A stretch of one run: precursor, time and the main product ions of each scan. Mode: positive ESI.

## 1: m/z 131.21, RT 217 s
#mz	Int.
51.85	0.08
56.83	0.03
77.64	0.24
84.59	0.02
86.62	0.21
91.47	0.03
103.43	1.00
104.43	0.07
105.40	0.11

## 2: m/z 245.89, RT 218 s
#mz	Int.
72.73	0.31
86.62	0.43
87.57	0.46
103.43	0.30
104.43	0.40
120.32	1.00
121.32	0.97
141.20	0.35
166.03	0.79
167.03	0.54

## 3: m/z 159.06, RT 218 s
#mz	Int.
56.79	0.10
63.73	0.11
70.73	0.45
73.62	0.51
74.62	0.10
110.39	0.14
113.37	0.13
113.41	0.10
117.24	1.00
130.23	0.09

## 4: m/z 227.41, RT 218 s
#mz	Int.
57.72	0.09
70.73	1.00
71.72	0.08
84.62	0.30
86.62	0.20
98.48	0.08
111.41	0.11
120.32	0.36
121.31	0.10
125.27	0.11

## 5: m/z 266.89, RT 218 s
#mz	Int.
56.83	0.11
93.53	0.12
93.97	0.11
103.43	0.09
120.31	0.19
120.32	1.00
121.32	0.11
152.07	0.09
187.92	0.11
221.85	0.10

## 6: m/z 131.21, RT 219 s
#mz	Int.
51.85	0.06
69.74	0.02
77.64	0.12
86.62	0.10
102.43	0.02
103.43	1.00
104.43	0.05
105.40	0.11

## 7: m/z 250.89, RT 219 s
#mz	Int.
81.61	0.16
82.61	0.14
83.61	0.25
86.62	0.22
93.51	0.14
110.39	1.00
166.01	0.26
178.03	0.26
222.92	0.09
250.89	0.48

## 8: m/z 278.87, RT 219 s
#mz	Int.
56.83	0.22
61.75	0.29
74.65	0.14
83.61	0.08
84.58	0.47
102.44	0.14
104.42	1.00
130.22	0.16
133.18	0.64
150.10	0.42

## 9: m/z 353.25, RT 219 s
#mz	Int.
56.84	0.06
70.73	0.06
84.62	0.07
103.43	0.06
120.32	0.14
166.00	0.05
166.03	0.12
187.92	1.00
188.92	0.21
234.39	0.05

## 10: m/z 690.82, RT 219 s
#mz	Int.
120.32	0.86
173.96	0.27
187.91	0.21
189.89	1.00
307.95	0.22
353.23	0.21
354.24	0.25
355.23	0.31
522.25	0.87
523.27	0.24

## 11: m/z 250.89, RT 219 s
#mz	Int.
82.61	0.16
83.61	0.29
86.62	0.21
93.51	0.24
110.39	1.00
111.39	0.09
166.01	0.21
178.03	0.33
222.92	0.11
250.89	0.51

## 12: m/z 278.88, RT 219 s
#mz	Int.
56.83	0.38
84.58	1.00
102.44	0.21
103.43	0.12
104.42	0.80
133.18	0.40
150.09	0.49
168.00	0.35
200.85	0.14
215.84	0.12

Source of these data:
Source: Pseudomonas aeruginosa
MS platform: timsTOF Pro
Study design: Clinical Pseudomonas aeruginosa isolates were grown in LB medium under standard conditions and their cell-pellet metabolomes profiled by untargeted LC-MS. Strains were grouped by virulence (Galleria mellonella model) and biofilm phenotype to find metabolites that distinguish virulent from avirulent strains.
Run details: medium: LB medium; extract: methanol; method: reversed-phase C18 LC-MS, ESI positive, timsTOF Pro; material: bacterial cell pellet; time: grown to OD600 about 2; strain: isolate MHH16050
Data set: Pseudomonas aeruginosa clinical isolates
